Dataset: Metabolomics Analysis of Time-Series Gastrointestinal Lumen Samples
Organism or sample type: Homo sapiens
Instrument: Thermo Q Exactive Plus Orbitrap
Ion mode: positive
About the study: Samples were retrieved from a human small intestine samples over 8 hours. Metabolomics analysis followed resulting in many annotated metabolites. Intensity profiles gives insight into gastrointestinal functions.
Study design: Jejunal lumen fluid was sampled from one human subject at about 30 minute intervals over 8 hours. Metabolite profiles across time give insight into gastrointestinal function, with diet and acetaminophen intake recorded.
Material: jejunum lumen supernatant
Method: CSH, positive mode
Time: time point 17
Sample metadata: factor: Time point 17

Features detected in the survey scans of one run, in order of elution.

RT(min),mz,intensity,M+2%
1.03,658.312,1.1e5,-
1.04,315.197,2.3e5,-
1.05,422.328,4.4e5,-
1.05,123.579,3.2e5,-
1.05,142.004,2.7e5,-
1.05,123.582,2.0e5,-
1.05,584.296,1.9e5,-
1.05,532.282,1.6e5,-
1.05,386.328,1.5e5,-
1.05,574.267,1.2e5,-
1.06,238.254,1.4e5,-
1.06,329.318,1.3e5,-
1.06,369.349,1.1e5,-
1.06,160.032,1.1e5,-
1.06,701.375,5.8e5,-
1.06,267.173,3.3e5,-
1.06,388.214,2.0e5,-
1.06,628.294,1.4e5,-
1.06,491.327,1.4e5,-
1.06,338.234,1.3e5,-
1.06,143.155,1.1e5,-
1.07,214.036,4.3e5,-
1.08,214.081,7.6e5,-
1.08,136.083,4.6e5,-
1.08,214.075,3.7e5,-
1.08,136.086,3.0e5,-
1.08,634.312,2.5e5,-
1.08,582.299,2.2e5,-
1.08,1109.659,2.2e5,-
1.08,293.176,2.0e5,-
1.08,355.285,1.6e5,-
1.08,136.334,1.5e5,-
1.08,544.571,1.3e5,-
1.08,312.272,1.1e5,-
1.09,1085.659,6.4e5,25
1.09,184.074,3.8e5,-
1.09,130.334,2.5e5,-
1.09,520.555,2.1e5,-
1.09,1035.643,2.1e5,-
1.09,520.116,1.9e5,-
1.09,130.337,1.7e5,-
1.09,1039.676,1.5e5,-
1.09,198.197,1.3e5,-
1.09,163.076,1.2e5,-
1.10,1061.659,5.7e5,-
1.10,130.086,5.5e5,-
1.10,558.297,3.0e5,-
1.10,604.294,2.2e5,-
1.10,600.283,1.8e5,-
1.10,610.312,4.9e5,-
1.10,213.228,1.4e5,-
1.10,214.958,1.3e5,-
1.10,316.286,1.2e5,-
1.10,672.282,1.2e5,-
1.11,447.349,1.5e5,-
1.11,271.228,1.4e5,-
1.11,578.396,1.3e5,-
1.11,502.332,1.3e5,-
1.11,341.318,1.2e5,-
1.14,313.145,7.3e5,-
1.14,214.145,3.4e5,-
1.14,335.127,3.2e5,-
1.15,135.102,5.5e5,-
1.15,328.286,2.2e5,-
1.16,696.419,2.1e5,-
1.16,504.308,5.5e5,-
1.16,242.285,1.9e5,-
1.17,196.180,1.5e5,-
1.18,508.342,2.9e5,-
1.19,130.086,2.8e5,-
1.19,558.298,2.4e5,-
1.19,318.302,2.3e5,-
1.19,524.300,1.8e5,-
1.19,187.058,1.6e5,-
1.19,269.249,1.6e5,-
1.19,167.155,1.4e5,-
1.19,130.334,1.3e5,-
1.19,520.554,1.2e5,-
1.19,740.270,1.1e5,-
1.19,130.083,4.5e5,-
1.19,610.312,3.7e5,-
1.19,144.983,2.5e5,-
1.19,538.460,1.8e5,-
1.19,604.294,1.3e5,-
1.19,600.283,1.3e5,-
1.19,214.068,1.2e5,-
1.20,386.328,1.5e5,-
1.21,478.295,2.5e5,-
1.23,324.218,6.2e5,-
1.23,422.328,1.3e5,-
1.23,149.024,8.0e5,-
1.23,279.160,6.9e5,-
1.23,301.142,3.2e5,-
1.23,346.882,1.2e5,-
1.23,124.087,1.2e5,-
1.23,399.252,1.2e5,-
1.24,139.123,5.5e5,-
1.24,214.032,4.6e5,-
1.24,442.354,1.3e5,-
1.24,214.064,1.2e5,-
1.24,216.924,1.1e5,-
1.25,214.151,3.7e5,-
1.25,258.280,3.3e5,-
1.25,198.177,2.3e5,-
1.25,472.344,1.7e5,-
1.26,135.102,5.1e5,-
1.26,180.103,1.2e5,-
1.26,269.210,7.7e5,-
1.26,336.312,4.4e5,-
1.26,200.193,1.6e5,-
1.26,576.414,1.1e5,-
1.27,352.307,1.3e5,-
1.27,279.233,1.2e5,-
1.27,752.496,1.1e5,-
1.29,214.146,4.6e5,-
1.29,424.284,1.1e5,-
1.30,488.277,6.5e5,-
1.30,568.340,5.8e5,-
1.30,530.324,2.0e5,-
1.30,242.122,1.7e5,-
1.30,196.181,1.7e5,-
1.30,198.197,1.3e5,-
1.30,572.230,1.1e5,-
1.30,510.259,3.9e5,-
1.30,578.247,1.3e5,-
1.31,282.280,6.2e5,-
1.31,187.062,2.5e5,-
1.32,322.273,7.8e5,-
1.32,351.274,1.7e5,-
1.32,124.083,1.4e5,-
1.32,586.312,1.4e5,-
1.32,448.343,1.1e5,-
1.33,570.358,4.7e5,-
1.33,343.333,2.0e5,-
1.33,312.255,1.2e5,-
1.34,384.312,3.5e5,-
1.34,214.071,2.1e5,-
1.34,280.265,1.8e5,-
1.34,196.162,1.4e5,-
1.34,298.275,1.3e5,-
1.34,320.257,1.1e5,-
1.35,356.281,6.9e5,-
1.35,400.307,5.8e5,-
1.35,444.334,1.9e5,-
1.35,428.339,1.5e5,-
1.35,340.286,1.1e5,-
1.36,346.882,1.3e5,-
1.36,226.952,2.7e5,-
1.36,356.911,1.8e5,-
1.36,214.113,1.2e5,-
1.37,125.987,1.7e5,-
1.37,188.055,1.5e5,-
1.38,288.923,5.0e5,-
1.38,220.935,3.1e5,-
1.38,278.894,2.0e5,-
1.39,214.029,1.9e5,-
1.40,332.332,1.5e5,-
1.40,152.948,1.2e5,-
1.40,539.321,4.4e5,-
1.40,144.983,2.5e5,-
1.41,355.285,1.9e5,-
1.42,580.294,7.0e5,-
1.42,799.984,5.5e5,-
1.42,1047.654,4.3e5,-
1.42,129.578,3.4e5,-
1.42,796.976,2.9e5,-
1.43,1044.644,6.4e5,-
1.43,1002.666,5.2e5,-
1.43,1292.810,4.2e5,-
1.43,1509.491,7.3e5,-
1.43,1487.009,5.6e5,-
1.43,247.915,3.8e5,-
1.43,198.179,2.9e5,-
1.44,124.584,6.4e5,-
1.44,124.587,3.8e5,-
1.44,247.922,3.2e5,-
1.44,942.684,2.6e5,-
1.45,1510.496,5.7e5,-
1.45,763.986,5.1e5,-
1.45,125.000,2.7e5,-
1.46,599.442,7.0e5,-
1.46,130.587,5.3e5,-
1.47,526.306,4.4e5,-
1.47,214.031,4.2e5,-
1.47,130.590,4.0e5,-
1.47,778.999,3.9e5,-
1.48,1081.646,4.6e5,-
1.48,214.145,4.2e5,-
1.48,214.034,5.4e5,-
1.48,587.315,3.2e5,-
1.48,540.380,2.6e5,-
1.48,535.301,2.6e5,-
1.49,302.307,3.1e5,-
1.50,654.299,2.2e5,-
1.50,510.277,2.1e5,-
1.50,297.244,1.4e5,-
1.50,648.282,1.2e5,-
1.51,572.374,1.8e5,-
1.51,480.310,1.7e5,-
1.52,356.911,1.5e5,-
